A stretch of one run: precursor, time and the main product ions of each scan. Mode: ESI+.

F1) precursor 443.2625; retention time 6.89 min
97.0670/3 | 119.0478/3 | 123.0786/7 | 125.0197/5 | 137.0571/5 | 141.0478/4 | 147.0432/6 | 149.0591/15 | 151.0087/3 | 151.0358/19 | 151.0697/12 | 152.0417/4 | 167.0695/12 | 169.0462/11 | 175.0403/5 | 177.0472/5 | 179.0329/100 | 180.0392/13 | 182.0377/4 | 184.0723/4 | 185.0036/3 | 193.0492/15 | 195.0617/11 | 196.0715/5 | 197.0474/6 | 213.0664/3 | 217.1035/3 | 221.0437/92 | 222.0471/10 | 223.0573/8 | 236.8539/3 | 239.0499/8 | 240.0559/4 | 241.0620/4 | 339.2139/10

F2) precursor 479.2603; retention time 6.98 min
104.1048/4 | 173.1047/4 | 181.0252/6 | 184.0693/11 | 203.0010/3 | 237.0840/3 | 310.3092/6 | 477.2928/5 | 479.2645/100

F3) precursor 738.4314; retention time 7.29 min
77.0015/5 | 89.0561/9 | 103.0082/5 | 117.0709/11 | 130.1052/6 | 133.0845/20 | 145.0666/7 | 147.0461/100 | 147.1010/5 | 148.0412/6 | 165.0554/9 | 177.1118/7 | 178.1178/6 | 184.0723/25 | 189.0982/10 | 191.0712/42 | 191.1316/7 | 193.0720/8 | 205.1331/5 | 221.0846/7 | 222.0821/6 | 233.1225/9 | 235.1004/29 | 239.0932/53 | 240.0915/5 | 241.1087/5 | 263.1148/13 | 279.1788/5 | 323.1527/5 | 345.1861/6 | 367.1942/7 | 393.2583/6 | 487.2962/5 | 504.3600/6 | 541.3016/17 | 546.3487/7

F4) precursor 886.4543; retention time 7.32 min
89.0584/6 | 95.0839/2 | 104.1046/2 | 133.0856/7 | 147.0450/4 | 177.1154/7 | 184.0723/10 | 189.1374/2 | 191.0724/3 | 221.1322/2 | 251.0591/2 | 281.0497/14 | 282.0597/5 | 283.0237/5 | 283.0537/3 | 299.0621/100 | 300.0621/25 | 301.0605/20 | 323.1064/4 | 324.1067/3 | 325.0385/2 | 325.0789/12 | 339.2815/2 | 369.0995/5 | 393.2294/2 | 487.2794/3 | 625.5079/2 | 627.5380/4 | 770.4656/2 | 886.4574/4

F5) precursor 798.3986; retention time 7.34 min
133.0833/2 | 147.0455/2 | 184.0726/100 | 185.0747/5 | 281.0498/7 | 299.0613/33 | 300.0641/12 | 301.0571/6

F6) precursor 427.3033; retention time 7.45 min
98.9701/6 | 124.9955/6 | 163.0118/9 | 184.0738/12 | 203.0063/7 | 216.9752/7 | 231.2097/5 | 264.2720/5 | 319.1932/9 | 337.2095/9 | 419.2601/6 | 427.3003/100

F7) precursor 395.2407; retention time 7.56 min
184.0730/35 | 185.0205/5 | 185.0750/5 | 258.0645/5 | 262.2547/8 | 264.2666/8 | 267.1616/5 | 285.1762/9 | 303.1814/14 | 335.1907/5 | 337.1576/11 | 337.1973/5 | 339.1711/8 | 393.2247/58 | 395.2394/100

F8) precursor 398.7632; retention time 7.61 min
80.0478/6 | 86.0949/6 | 119.0161/6 | 124.9994/29 | 133.9686/6 | 163.0209/7 | 166.0659/7 | 173.0487/6 | 173.1330/8 | 181.0263/8 | 184.0707/43 | 185.0750/7 | 195.9697/5 | 209.9380/6 | 221.0767/6 | 255.2119/7 | 262.2491/6 | 313.2012/8 | 319.1935/54 | 319.9776/6 | 320.1953/9 | 331.2170/15 | 332.2271/8 | 337.1551/10 | 337.2031/100 | 338.2084/29 | 355.2210/14

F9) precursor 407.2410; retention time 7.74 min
86.0968/2 | 107.0867/2 | 109.0649/2 | 121.1034/2 | 124.9984/16 | 130.9804/2 | 142.9975/5 | 153.0212/2 | 154.0595/2 | 163.0150/9 | 171.0135/2 | 173.0297/2 | 174.9937/3 | 177.0214/3 | 182.0545/3 | 184.0367/2 | 184.0739/54 | 185.0819/4 | 188.9834/2 | 189.0055/6 | 191.0002/2 | 225.1104/2 | 249.1846/3 | 255.0650/3 | 257.2350/2 | 262.2542/6 | 263.2451/3 | 264.2702/25 | 272.9774/3 | 313.2101/2 | 331.2167/3 | 334.1783/6 | 335.1604/5 | 351.1809/4 | 369.1994/2 | 407.2425/100

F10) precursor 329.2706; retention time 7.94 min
91.0538/14 | 107.0838/8 | 117.0660/7 | 121.1016/7 | 124.9999/25 | 131.0901/7 | 133.1017/8 | 145.1078/9 | 147.1146/8 | 161.1315/8 | 175.1490/10 | 176.1463/5 | 183.1168/6 | 184.0716/100 | 187.1466/6 | 203.1805/5 | 211.1440/7 | 225.1594/8 | 233.1556/7 | 236.2374/42 | 237.2440/9 | 264.2790/8 | 265.2686/5

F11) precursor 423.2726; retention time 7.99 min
109.0985/4 | 124.9980/4 | 140.9861/4 | 159.0346/4 | 163.0159/11 | 174.9968/4 | 181.0514/6 | 184.0740/23 | 185.0081/5 | 185.0761/8 | 189.0102/10 | 198.0001/5 | 201.0220/5 | 260.0016/4 | 264.2648/4 | 297.1194/4 | 333.1437/4 | 367.1933/14 | 368.2028/7 | 423.2729/100

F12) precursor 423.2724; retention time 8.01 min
86.0908/3 | 109.1046/3 | 118.9776/3 | 123.0783/4 | 124.9971/6 | 136.9317/3 | 149.0192/3 | 150.0239/4 | 163.0140/9 | 174.9913/4 | 180.0343/3 | 184.0731/14 | 189.0006/5 | 190.9646/3 | 209.0063/3 | 264.2098/4 | 331.2203/4 | 367.1966/11 | 368.2035/3 | 389.1160/3 | 423.2728/100

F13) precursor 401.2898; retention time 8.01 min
86.0806/4 | 95.0845/4 | 107.0847/5 | 123.0788/19 | 123.1141/4 | 124.9977/16 | 125.0897/4 | 133.9729/6 | 141.0888/10 | 151.0739/38 | 152.0751/7 | 153.9902/3 | 158.0135/5 | 163.0106/8 | 169.0854/47 | 170.0942/11 | 184.0731/100 | 185.0792/6 | 195.0687/4 | 197.0802/47 | 197.1593/4 | 198.0840/7 | 216.9775/4 | 230.0684/4 | 236.9855/3 | 258.0014/5 | 264.2679/10 | 265.2654/4 | 273.0187/4 | 274.0034/5 | 303.1187/4 | 313.2059/6 | 319.1956/15 | 332.2223/4 | 337.2057/30 | 338.2065/13

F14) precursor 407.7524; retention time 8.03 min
86.0978/10 | 93.0684/3 | 105.0656/3 | 124.9982/19 | 126.9996/4 | 140.9855/5 | 142.9962/5 | 155.0008/4 | 156.9801/3 | 157.0143/4 | 163.0148/21 | 164.9966/3 | 169.0101/5 | 174.9899/10 | 175.9980/3 | 176.9851/4 | 177.0229/3 | 178.9904/3 | 181.0287/7 | 183.0281/4 | 184.0735/100 | 185.0045/3 | 185.0467/3 | 185.0767/8 | 187.0038/4 | 189.0071/9 | 191.0001/5 | 199.0234/7 | 205.0149/3 | 217.0300/3 | 262.2491/11 | 263.2568/4 | 264.2691/20 | 265.2762/5 | 334.1707/6 | 335.1634/4

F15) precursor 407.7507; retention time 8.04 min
86.0939/17 | 102.0898/7 | 104.1058/4 | 124.9995/20 | 130.9982/8 | 140.9845/7 | 142.9810/4 | 142.9973/5 | 154.9994/4 | 157.0163/5 | 158.9858/4 | 161.0073/4 | 163.0171/32 | 165.0195/4 | 167.0338/5 | 168.9941/4 | 174.9877/15 | 176.9841/4 | 184.0730/100 | 184.9869/5 | 185.0107/10 | 185.0785/9 | 189.0014/10 | 191.0005/10 | 195.0509/5 | 199.0246/5 | 201.0022/6 | 203.0197/8 | 225.0392/4 | 227.0352/5 | 256.0146/4 | 262.2541/8 | 264.2683/37 | 265.2722/9 | 333.1613/4 | 334.1688/14

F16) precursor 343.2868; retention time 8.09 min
86.0957/7 | 93.0688/2 | 124.9990/23 | 133.9980/3 | 184.0736/100 | 185.0756/3 | 185.0899/4 | 256.2641/4 | 264.2700/40 | 265.2700/10 | 341.2651/3

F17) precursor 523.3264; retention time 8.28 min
104.1036/1 | 105.0710/1 | 117.0664/1 | 121.1012/1 | 125.0019/1 | 163.1476/1 | 167.0709/1 | 177.1620/1 | 184.0736/17 | 185.0787/1 | 194.1593/1 | 199.0341/1 | 202.0490/1 | 205.2015/1 | 217.1972/1 | 221.1478/1 | 238.0593/1 | 240.9848/1 | 243.1727/1 | 243.2145/1 | 248.0663/1 | 248.2144/1 | 264.2694/1 | 265.2191/1 | 278.0996/1 | 321.1352/1 | 343.3023/1 | 391.3647/1 | 394.1920/1 | 465.2471/2 | 467.1943/1 | 467.2667/7 | 468.2649/2 | 506.3626/1 | 521.3082/12 | 523.3262/100

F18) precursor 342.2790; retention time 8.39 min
80.0489/5 | 82.0599/5 | 94.0612/8 | 110.0956/5 | 118.9787/5 | 124.9993/31 | 166.0631/6 | 184.0738/100 | 191.0010/8 | 256.2739/7 | 262.2522/15 | 263.2550/5 | 264.2654/24 | 265.2717/12 | 285.2893/6

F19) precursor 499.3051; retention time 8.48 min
81.0701/6 | 85.0657/8 | 140.0694/6 | 181.1089/6 | 184.0753/13 | 195.0604/8 | 205.1958/7 | 221.0372/5 | 223.0540/6 | 341.0613/6 | 497.2889/14 | 499.3047/100

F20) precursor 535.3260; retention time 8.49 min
95.0832/2 | 124.9972/2 | 163.0758/2 | 172.9557/2 | 184.0714/17 | 185.0882/2 | 279.1581/11 | 282.2794/2 | 307.1092/2 | 363.1731/4 | 405.1963/2 | 423.2014/3 | 479.2633/11 | 480.2710/5 | 535.3262/100

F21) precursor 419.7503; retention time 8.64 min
86.0935/15 | 95.0820/8 | 121.1017/10 | 124.9982/21 | 132.9923/7 | 142.9772/10 | 145.0178/10 | 153.9894/8 | 157.0172/23 | 163.0138/47 | 167.0012/16 | 168.9996/8 | 169.0163/12 | 171.0079/9 | 172.9881/10 | 174.9940/11 | 177.0188/8 | 181.0225/17 | 183.0074/11 | 184.0727/100 | 185.0766/13 | 189.0059/23 | 190.9992/10 | 199.0238/10 | 201.0048/14 | 203.0174/10 | 205.0100/8 | 209.0102/13 | 211.0252/22 | 215.0181/14 | 227.0211/9 | 241.0343/12 | 253.0801/8 | 335.1740/8 | 358.1700/9 | 401.3439/9

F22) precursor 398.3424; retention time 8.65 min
95.0779/7 | 115.9671/5 | 125.0005/21 | 172.0270/5 | 184.0712/100 | 185.0741/8 | 189.0100/6 | 201.1393/5 | 262.2511/12 | 264.2712/15 | 272.9901/5 | 331.9603/5 | 337.2148/5 | 355.2130/6

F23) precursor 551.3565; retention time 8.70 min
165.0941/5 | 185.0749/3 | 343.2007/4 | 381.2614/4 | 494.2764/3 | 495.2884/7 | 496.2960/5 | 549.3409/17 | 551.3557/100

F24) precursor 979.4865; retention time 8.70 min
87.0441/5 | 145.0665/12 | 147.0457/34 | 148.0472/10 | 149.0461/13 | 177.1122/6 | 184.0694/15 | 185.0732/7 | 191.0763/19 | 193.0690/7 | 300.0539/5 | 526.3348/5 | 601.2150/6 | 979.4821/100

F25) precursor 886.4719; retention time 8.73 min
117.0887/3 | 133.0838/11 | 145.0678/23 | 146.0713/4 | 147.0467/100 | 148.0477/9 | 149.0455/5 | 161.1083/2 | 165.0573/6 | 167.0563/5 | 177.1145/4 | 184.0734/17 | 185.0762/4 | 189.0937/17 | 191.0500/4 | 191.0732/43 | 192.0781/6 | 195.0531/6 | 225.0415/4 | 233.1201/3 | 235.0996/17 | 268.0018/3 | 274.0024/2 | 279.1273/4 | 281.0448/4 | 284.0030/9 | 284.9982/2 | 286.0008/5 | 299.0584/11 | 322.0154/2 | 369.1290/4 | 370.1214/3 | 499.2621/3 | 526.3378/3 | 541.3062/6 | 886.4665/6

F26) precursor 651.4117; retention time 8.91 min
184.0731/34 | 185.0742/8 | 199.0179/2 | 277.1421/3 | 279.1743/3 | 305.1375/4 | 313.0920/2 | 315.1177/2 | 371.1741/7 | 539.2924/2 | 551.3216/2 | 595.3459/7 | 596.3461/3 | 649.4041/6 | 651.4113/100

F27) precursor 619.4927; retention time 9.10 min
247.9315/4 | 248.9791/2 | 289.9409/4 | 290.0106/3 | 290.9281/6 | 292.9248/3 | 303.2290/3 | 311.9453/3 | 331.9543/10 | 333.9496/4 | 337.2374/12 | 338.2410/2 | 339.2491/100 | 340.2550/26 | 349.9648/3 | 351.9623/4 | 353.9516/2 | 391.9777/2 | 393.9701/17 | 395.9773/3 | 413.9792/10 | 415.9705/8 | 455.9890/15 | 456.9941/3 | 457.9789/5 | 475.9948/17 | 477.9324/3 | 477.9912/26 | 478.9895/5 | 520.0054/3 | 540.0093/74 | 541.0187/4 | 558.0188/28 | 602.0320/3 | 617.4741/18 | 619.4924/96

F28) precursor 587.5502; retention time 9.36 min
184.0743/2 | 264.2699/1 | 299.1382/1 | 558.0139/1 | 587.5496/100

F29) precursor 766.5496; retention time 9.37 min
184.0724/100 | 185.0742/7 | 203.1795/3 | 330.2770/2 | 339.2877/12 | 340.2934/2 | 341.3044/4 | 623.5036/3 | 625.5208/22 | 626.5246/8 | 627.5359/10 | 628.5390/3 | 629.5361/2

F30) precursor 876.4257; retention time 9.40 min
133.0858/3 | 147.0452/13 | 147.1028/2 | 177.1087/5 | 184.0724/100 | 185.0791/5 | 189.0946/3 | 191.0755/2 | 305.9820/5 | 613.3405/2 | 657.3572/2 | 876.4221/6

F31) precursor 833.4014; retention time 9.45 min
86.0910/2 | 118.0406/2 | 124.9989/3 | 133.0857/3 | 145.0692/2 | 146.9827/9 | 147.0448/9 | 147.0995/2 | 177.1108/4 | 184.0726/100 | 185.0752/8 | 186.0761/3 | 189.0935/7 | 191.0726/2 | 221.1371/2 | 284.0003/5 | 284.9979/3 | 299.0675/4 | 300.0544/2 | 301.0601/2 | 481.2697/3 | 575.5098/2 | 647.5080/11 | 648.5051/9 | 651.5449/3 | 652.6075/6 | 653.5779/3 | 745.4189/2 | 771.4983/7 | 776.5928/5 | 777.5919/2 | 830.5715/5 | 831.5728/4

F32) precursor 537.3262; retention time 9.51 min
147.1174/12 | 195.0248/3 | 253.0404/81 | 254.0457/15 | 264.2635/9 | 267.2684/5 | 281.2944/6 | 282.2774/34 | 283.2465/4 | 283.2838/12 | 284.3017/4 | 299.3076/5 | 309.1045/100 | 310.1095/24 | 327.1154/6 | 363.1754/6 | 365.1689/73 | 366.1717/20 | 367.1692/4 | 383.1732/3 | 421.2286/14 | 499.2735/16 | 500.2665/4

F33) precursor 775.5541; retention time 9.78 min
91.0554/3 | 105.0673/3 | 107.0864/3 | 117.0725/3 | 147.1120/3 | 159.1149/2 | 184.0727/100 | 185.0740/7 | 223.0617/2 | 292.2998/4 | 294.3205/2 | 355.0689/2 | 385.2743/46 | 386.2767/12 | 387.2838/3 | 390.2791/5

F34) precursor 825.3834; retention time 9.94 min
121.0281/4 | 133.0835/11 | 145.0695/7 | 146.9799/9 | 147.0445/23 | 166.0981/4 | 177.1104/10 | 184.0728/100 | 185.0740/13 | 189.0933/13 | 191.0696/4 | 221.0785/6 | 221.1387/5 | 225.0478/5 | 226.0346/4 | 235.0967/6 | 239.0871/5 | 299.0563/4 | 437.2428/7 | 481.2694/7 | 654.5970/4 | 789.4612/6 | 825.3918/22

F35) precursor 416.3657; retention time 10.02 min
123.0802/6 | 150.0670/23 | 151.0750/100 | 152.0776/14 | 163.0731/4 | 177.0919/10 | 191.1073/17 | 219.1359/4 | 257.2168/4 | 416.3645/19

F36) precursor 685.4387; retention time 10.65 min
685.2617/1 | 685.3154/3 | 685.4371/100

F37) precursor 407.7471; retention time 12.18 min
86.0950/10 | 124.9978/29 | 130.9980/9 | 140.9834/13 | 142.9797/8 | 142.9988/8 | 154.9978/7 | 157.0139/14 | 163.0140/60 | 166.0615/7 | 167.0028/8 | 167.0350/6 | 169.0138/11 | 170.9941/11 | 171.0270/8 | 174.9876/26 | 176.9825/9 | 181.0244/16 | 182.9973/7 | 184.0717/100 | 185.0087/23 | 187.0021/8 | 189.0039/33 | 191.0017/13 | 198.9991/7 | 199.0242/11 | 201.0044/12 | 203.0182/12 | 211.0258/7 | 225.0371/9 | 239.0550/9 | 258.0007/10 | 264.2659/10 | 333.1484/9 | 334.1620/6 | 335.1642/16

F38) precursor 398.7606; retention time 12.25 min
86.0924/3 | 115.9584/9 | 124.9986/7 | 133.9682/7 | 136.9969/3 | 149.9816/3 | 163.0153/23 | 181.0252/7 | 184.0717/12 | 198.9667/4 | 216.9772/4 | 258.0354/2 | 269.9316/2 | 295.1933/3 | 313.2086/7 | 317.1791/4 | 319.1936/30 | 320.1970/5 | 321.2078/2 | 331.2167/11 | 335.2006/2 | 337.2025/100 | 338.2061/24 | 339.2112/4 | 355.2148/5 | 360.2214/2 | 373.9561/2 | 393.9698/2

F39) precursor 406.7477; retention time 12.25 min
104.1035/6 | 124.9970/24 | 140.9850/5 | 157.0134/5 | 163.0130/52 | 166.0589/5 | 170.9920/7 | 174.9893/10 | 176.9870/6 | 178.9795/10 | 181.0262/9 | 184.0706/58 | 187.0065/6 | 189.0040/13 | 211.0235/6 | 237.0556/7 | 237.9910/5 | 241.0481/6 | 255.0695/10 | 256.0042/12 | 262.2514/8 | 264.2650/6 | 281.0921/5 | 283.1080/11 | 307.1369/7 | 309.1418/5 | 329.1700/5 | 331.1349/15 | 333.1506/42 | 334.1576/9 | 335.1669/100 | 336.1670/16 | 337.1740/5 | 347.1873/7 | 351.1592/23 | 353.1749/7

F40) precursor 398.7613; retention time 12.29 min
113.9618/11 | 115.9579/37 | 124.9951/11 | 133.9677/42 | 148.9591/5 | 151.9819/4 | 163.0143/21 | 181.0250/4 | 184.0701/14 | 216.9814/7 | 229.9225/4 | 243.9366/3 | 245.9314/4 | 246.9210/6 | 247.9308/12 | 248.9781/4 | 252.9303/4 | 262.2549/5 | 287.9407/4 | 295.1903/4 | 313.2043/9 | 319.1941/46 | 320.1937/5 | 331.2115/14 | 331.9560/7 | 333.9462/4 | 335.1932/5 | 337.2046/100 | 338.2078/23 | 339.2084/4 | 353.9632/5 | 355.2119/5 | 373.9623/6 | 375.9612/5 | 393.9711/9

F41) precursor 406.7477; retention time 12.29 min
86.0941/9 | 124.9952/17 | 131.0880/7 | 136.9982/18 | 163.0145/60 | 165.0188/7 | 166.0629/6 | 178.9755/10 | 181.0251/14 | 183.0106/8 | 184.0702/68 | 188.9895/8 | 200.0365/7 | 204.9679/6 | 213.0383/7 | 214.9416/7 | 220.0491/7 | 221.0265/7 | 226.8904/7 | 227.0491/6 | 237.0234/6 | 237.0535/7 | 245.9203/7 | 255.0667/13 | 255.9994/17 | 261.0516/7 | 264.2670/11 | 283.1106/8 | 327.1557/8 | 331.1359/17 | 333.1524/51 | 334.1631/13 | 335.1670/100 | 336.1650/13 | 337.1770/7 | 351.1687/16

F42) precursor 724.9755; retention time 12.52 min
282.8806/4 | 561.0011/3 | 562.0135/2 | 582.0146/15 | 583.0264/2 | 602.0276/5 | 617.9344/2 | 622.0307/4 | 637.9372/7 | 661.9451/2 | 663.9417/4 | 681.9520/12 | 682.9741/3 | 683.9499/23 | 685.9465/7 | 701.9596/100 | 702.9623/10 | 703.9561/39 | 704.9542/9 | 711.9496/17 | 712.9696/4 | 713.9394/4 | 713.9725/7 | 724.9724/9

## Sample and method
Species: Homo sapiens
Mass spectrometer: maXis
Material: plasma
Study: S aureus infection biomarkers
